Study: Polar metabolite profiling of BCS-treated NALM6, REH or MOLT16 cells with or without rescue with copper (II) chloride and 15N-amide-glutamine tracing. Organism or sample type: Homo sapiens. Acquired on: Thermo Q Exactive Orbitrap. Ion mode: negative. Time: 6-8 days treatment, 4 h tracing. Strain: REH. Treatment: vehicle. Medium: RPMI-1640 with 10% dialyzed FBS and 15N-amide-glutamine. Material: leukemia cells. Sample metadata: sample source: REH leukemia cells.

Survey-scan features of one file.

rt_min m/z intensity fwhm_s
3.29 167.995 5.3e6 15
3.29 121.001 5.0e6 49
3.33 170.011 4.7e6 22
3.36 148.996 2.4e7 72
3.36 124.993 3.0e6 12
3.48 94.981 4.7e6 6
3.48 111.010 3.3e6 6
3.51 365.975 2.0e7 4
3.51 410.961 1.0e7 3
3.51 381.970 7.7e6 3
3.51 124.996 4.2e6 15
3.51 274.985 3.5e6 32
3.51 446.972 3.1e6 3
3.53 129.021 2.6e7 17
3.53 101.025 3.3e6 13
3.58 126.970 1.4e7 18
3.60 99.009 2.8e6 22
3.63 222.983 5.8e6 6
3.63 121.001 4.6e6 93
3.63 150.003 4.1e6 6
3.63 446.972 3.2e6 4
3.65 426.937 3.0e8 4
3.65 365.975 2.7e7 4
3.65 458.910 2.5e7 4
3.65 338.958 2.0e7 4
3.65 292.965 1.8e7 4
3.65 410.961 9.3e6 4
3.65 381.971 8.3e6 4
3.65 382.948 3.3e6 48
3.65 822.911 5.2e6 6
3.65 170.959 2.8e6 55
3.68 142.965 5.7e6 58
3.68 94.981 4.5e6 36
3.75 124.996 6.5e6 16
3.84 184.962 7.4e7 58
3.84 154.965 3.9e7 65
3.84 126.970 1.5e7 44
3.84 228.952 1.4e7 34
3.84 123.011 4.1e6 52
3.84 793.939 3.6e6 6
3.84 257.871 2.9e6 9
3.87 110.993 4.2e7 19
3.87 151.982 4.2e6 12
3.94 167.006 5.8e6 38
3.94 156.960 5.0e6 45
3.94 289.954 3.6e6 57
3.97 138.003 6.7e6 38
4.03 458.910 8.9e6 4
4.04 138.021 1.7e7 17
4.06 174.985 1.3e7 17
4.06 106.997 3.3e6 17
4.09 87.885 4.8e6 6
4.11 153.994 1.0e7 23
4.13 110.993 5.9e7 20
4.13 106.997 3.9e6 7
4.16 151.982 5.5e6 23
4.16 394.758 3.5e6 10
4.16 321.985 2.8e6 4
4.18 257.873 5.3e6 14
4.18 258.095 3.1e6 12
4.26 822.911 5.7e6 6
4.28 153.994 9.4e6 10
4.28 106.997 5.1e6 7
4.30 197.978 3.2e6 29
4.33 110.993 5.6e7 7
4.33 258.096 3.5e6 5
4.33 138.993 2.8e6 6
4.33 123.017 2.8e6 7
4.40 124.996 1.4e7 44
4.40 229.960 6.3e6 67
4.40 151.982 5.9e6 9
4.40 94.996 4.1e6 16
4.40 382.966 3.8e6 9
4.40 335.017 3.4e6 19
4.42 257.869 3.4e6 6
4.45 138.004 6.9e6 48
4.45 258.008 3.2e6 9
4.50 153.994 1.1e7 13
4.50 106.997 5.0e6 12
4.50 394.760 3.4e6 14
4.50 258.027 2.9e6 4
4.50 87.997 2.8e6 10
4.50 277.991 2.8e6 6
4.52 154.986 1.0e7 81
4.52 124.000 7.1e6 38
4.52 129.021 3.4e6 26
4.52 205.975 3.2e6 26
4.55 258.090 6.6e6 4
4.55 257.960 4.9e6 6
4.55 822.911 4.6e6 9
4.55 306.967 3.9e6 10
4.57 168.985 1.3e7 116
4.57 87.885 1.3e7 12
4.57 794.937 7.4e6 9
4.57 87.884 4.1e6 10
4.57 257.956 3.6e6 9
4.59 641.945 2.9e6 4
4.59 110.993 6.9e7 9
4.59 196.980 3.7e7 104
4.59 123.996 5.4e6 42
4.59 257.869 4.9e6 10
4.59 164.019 3.7e6 61
4.59 395.176 3.6e6 25
4.59 307.004 2.9e6 45
4.62 258.092 7.1e6 6
4.62 94.996 4.9e6 20
4.69 110.993 6.8e7 9
4.69 258.025 3.1e6 7
4.71 124.996 1.3e7 65
4.71 153.994 1.0e7 6
4.71 151.982 8.4e6 44
4.71 258.008 3.3e6 7
4.71 229.017 3.1e6 22
4.71 82.996 3.1e6 25
4.74 394.763 3.2e6 19
4.74 175.983 2.9e6 15
4.76 174.985 2.6e7 81
4.76 135.988 8.9e6 113
4.76 261.975 4.2e6 9
4.76 364.992 3.5e6 4
4.79 153.994 1.5e7 10
4.79 258.089 6.0e6 6
4.79 106.997 5.8e6 12
4.79 245.972 2.9e6 15
4.81 124.000 8.4e6 19
4.81 305.971 5.8e6 77
4.81 198.003 5.0e6 74
4.83 641.945 2.9e6 10
4.84 110.993 6.4e7 7
4.84 171.989 9.8e6 91
4.84 214.988 4.8e6 96
4.84 306.968 4.6e6 14
4.84 112.989 4.4e6 87
4.84 214.996 4.0e6 77
4.84 87.997 3.8e6 9
4.84 138.970 3.1e6 12
4.86 122.993 6.9e7 32
4.86 201.022 4.7e6 83
4.86 277.944 4.3e6 9
4.86 307.004 3.5e6 16
4.86 205.975 2.9e6 23
4.88 216.980 1.1e7 102
4.88 201.993 9.7e6 96
4.88 175.487 5.2e6 30
4.88 352.982 4.6e6 9
4.91 110.993 6.8e7 10
4.91 215.996 9.6e6 93
4.91 257.869 5.3e6 16
4.93 153.994 1.2e7 6
4.93 257.874 6.7e6 4
4.93 173.008 3.2e6 36
4.95 258.088 2.8e6 6
4.98 188.985 4.2e6 77
5.00 257.993 1.8e7 78
5.00 197.482 5.2e6 30
5.00 395.176 3.6e6 15
5.00 394.763 3.2e6 6
5.03 231.983 2.8e7 95
5.03 154.964 7.4e6 42
5.03 207.983 3.0e6 22
5.03 259.970 2.9e6 5
5.05 231.990 3.6e7 100
5.05 258.092 7.7e6 9
5.05 164.990 5.5e6 118
5.05 139.987 4.5e6 87
5.05 228.997 3.7e6 7
5.05 235.978 3.6e6 5
5.05 257.956 3.4e6 5
5.08 257.971 2.0e7 90
5.08 306.968 5.6e6 5
5.08 243.986 3.9e6 9
5.08 234.986 3.5e6 51
5.10 138.021 3.3e7 67
5.10 174.003 5.4e6 19
5.10 94.996 4.4e6 29
5.13 140.983 2.5e7 103
5.14 394.987 1.3e7 37
5.15 201.003 5.9e6 83
5.15 257.960 5.5e6 38
5.15 197.978 4.1e6 33
5.15 258.008 3.1e6 10
5.17 230.991 4.0e7 95
5.17 257.964 9.2e6 83
5.17 106.997 5.7e6 9
5.17 184.024 3.1e6 45
5.19 230.982 1.2e7 82
5.20 258.985 4.8e8 103
5.20 200.019 3.1e7 103
5.20 213.993 2.7e7 94
5.20 242.983 2.4e7 100
5.20 257.968 2.3e7 100
5.20 172.024 1.2e7 103
5.20 274.981 1.1e7 91
5.20 304.979 8.2e6 92
5.20 175.011 8.0e6 86
5.20 87.996 3.1e6 12
5.22 138.988 5.1e8 104
5.22 110.993 7.2e7 13
5.22 205.988 2.7e7 102
5.22 153.994 1.1e7 9
5.22 256.974 6.7e6 28
5.22 260.969 3.2e6 8
5.22 215.988 3.0e6 13
5.24 227.006 2.4e7 94
5.25 197.988 2.0e8 110
5.25 228.979 9.3e6 97
5.25 275.973 8.3e6 93
5.25 189.993 6.4e6 74
5.25 258.095 5.7e6 28
5.27 350.976 1.9e8 102
5.27 277.996 5.3e6 25
5.27 306.986 6.7e8 90
5.27 153.998 4.0e8 93
5.27 276.988 4.2e7 39
5.27 87.885 2.0e7 15
5.27 155.994 1.8e7 93
5.27 193.009 1.5e7 109
5.27 124.000 1.0e7 51
5.27 395.000 6.5e6 48
5.27 123.996 5.6e6 39
5.27 259.971 2.9e6 4
5.30 790.939 5.5e8 10
5.30 87.997 8.5e6 7
5.30 394.924 3.7e6 26
5.30 138.993 3.5e6 10
5.30 364.992 3.2e6 4
5.30 625.950 3.1e6 9
5.30 200.014 2.9e6 45
5.31 394.944 1.6e7 32
5.32 212.985 8.3e6 104
5.32 258.091 7.8e6 5
5.32 226.010 6.0e6 52
5.32 106.997 5.5e6 15
5.32 153.990 4.2e6 20
5.32 88.107 2.9e6 7
5.34 275.980 7.2e7 95
5.34 273.977 7.2e7 102
5.34 110.993 7.1e7 7
5.34 199.011 2.4e7 96
5.34 352.971 1.7e7 81
5.34 162.003 7.1e6 100
5.34 261.996 5.7e6 33
5.34 232.994 4.4e6 56
5.34 232.987 4.3e6 30
5.34 147.031 3.1e6 7
5.36 259.985 3.7e8 102
5.36 258.979 1.1e7 88
5.37 138.021 3.9e7 35
5.37 233.982 3.0e7 94
5.37 234.970 4.1e6 53
5.37 212.019 3.8e6 32
5.37 124.988 3.7e6 107
5.39 257.982 3.6e9 103
5.39 229.987 3.2e8 102
5.39 259.978 3.1e8 100
5.39 171.016 7.9e6 97
5.39 111.996 4.7e6 110
5.39 262.984 3.8e6 7
5.42 262.989 3.2e6 26
5.44 170.997 1.1e7 84
5.44 185.970 6.0e6 75
5.44 307.004 4.1e6 39
5.46 394.966 2.8e9 48
5.46 260.993 3.3e7 45
5.46 278.984 3.7e6 34
5.46 199.984 9.1e6 103
5.46 107.993 8.9e6 116
5.46 204.980 8.8e6 97
5.46 87.997 6.7e6 6
5.46 257.870 5.8e6 13
5.46 398.968 5.8e6 20
5.46 121.001 3.2e6 38
5.49 110.993 7.1e7 4
5.49 122.993 6.6e7 23
5.49 232.974 3.2e7 102
5.49 261.981 2.9e7 95
5.49 244.974 1.1e7 84
5.49 154.986 1.1e7 25
5.51 258.094 7.4e6 6
5.51 152.990 2.1e8 110
5.51 169.993 1.8e8 104
5.51 139.991 3.3e7 104
5.51 351.979 2.8e7 100
5.51 87.884 8.2e6 25
5.51 309.985 7.9e6 74
5.51 301.012 6.7e6 98
5.51 98.743 6.0e6 74
5.51 277.990 5.9e6 5
5.51 134.009 5.3e6 93
5.51 94.996 5.2e6 13
5.51 177.980 5.0e6 91
5.51 123.988 4.3e6 107
5.51 206.991 3.7e6 71
5.54 110.993 7.2e7 15
5.54 260.988 3.8e7 93
5.54 217.987 1.6e7 102
5.54 203.996 9.8e6 94
5.54 812.921 6.1e6 4
5.54 394.763 4.3e6 9
5.54 202.988 3.9e6 88
5.54 262.983 3.1e6 7
5.56 303.975 6.1e7 103
5.56 257.874 7.4e6 16
5.56 261.975 3.4e6 10
5.56 395.179 3.1e6 9
5.56 245.982 1.6e7 94
5.56 277.976 7.3e6 77
5.56 123.996 5.7e6 20
5.56 168.047 2.9e6 9
5.58 261.219 4.0e6 102
5.59 397.964 3.6e7 48
5.59 155.002 2.9e7 91
5.59 394.939 1.8e7 47
5.59 106.997 5.7e6 9
5.59 394.759 4.9e6 12
5.59 321.985 3.5e6 13
5.61 225.998 4.9e6 6
5.61 154.998 4.1e6 30
5.61 205.975 2.9e6 17
5.61 153.990 2.8e6 9
5.63 153.994 1.3e7 9
5.63 308.991 8.2e6 79
5.63 398.956 5.7e6 4
5.63 306.968 4.9e6 10
5.63 197.482 4.7e6 10
5.65 258.090 6.2e6 10
5.65 641.946 3.6e6 6
5.65 625.950 3.5e6 15
5.65 245.972 3.1e6 3
5.66 94.996 4.3e6 6
5.68 228.014 1.8e7 94
5.68 416.948 4.7e6 7
5.68 123.996 3.6e6 7
5.75 138.004 1.0e7 33
5.75 269.040 3.6e6 17
5.78 181.993 1.2e7 32
5.78 153.994 5.3e6 7
5.78 272.003 3.9e6 13
5.78 94.981 3.6e6 31
5.82 586.994 4.4e6 3
5.82 594.980 3.6e6 3
5.83 167.006 5.0e6 26
5.88 130.089 4.9e6 26
5.90 153.994 3.5e6 7
5.95 213.983 5.0e6 9
5.95 87.885 3.9e6 4
5.97 178.993 2.9e6 28
5.99 416.948 3.4e6 3
6.00 110.993 2.2e7 13
6.00 153.994 5.0e6 9
6.00 245.972 3.4e6 6
6.00 182.011 3.4e6 54
6.00 625.950 2.8e6 4
6.04 258.978 4.3e6 10
6.07 87.885 3.7e6 6
6.09 790.939 1.3e8 7
6.09 129.021 1.1e7 10
6.09 394.944 1.0e7 4
6.09 758.966 3.7e6 7
6.12 89.025 5.1e6 41
6.14 391.034 2.9e6 6
6.26 99.009 7.5e6 13
6.26 111.010 7.1e6 12
6.29 110.993 1.1e7 4
6.29 143.000 7.1e6 12
6.29 258.979 3.0e6 3
6.31 173.010 9.6e6 22
6.31 190.037 3.5e6 12
6.34 129.021 2.1e7 10
6.34 191.021 6.8e6 12
6.34 112.990 6.0e6 13
6.34 233.031 5.5e6 13
6.34 147.032 2.9e6 12
6.36 394.965 1.7e9 3
6.36 306.986 2.7e8 3
6.36 790.939 1.7e8 6
6.36 276.988 2.3e7 3
6.36 362.994 1.7e7 3
6.36 275.014 1.4e7 3
6.36 391.034 1.3e7 3
6.36 260.993 1.1e7 3
6.36 758.966 1.0e7 6
6.36 87.885 8.5e6 6
6.36 586.993 7.3e6 3
6.36 426.938 6.3e6 3
6.36 409.044 4.0e6 3
6.36 98.743 3.8e6 6
6.36 594.979 3.7e6 6
6.36 390.038 2.9e6 4
6.36 277.996 2.9e6 6
6.46 143.000 5.6e6 7
6.46 106.042 4.4e6 6
6.48 129.021 1.1e7 9
6.48 112.990 3.4e6 7
6.51 394.955 1.3e7 10
6.51 122.993 6.8e6 4
6.51 394.944 5.9e6 5
6.51 391.034 3.7e6 5
6.51 409.044 3.4e6 3
6.51 233.982 3.0e6 3
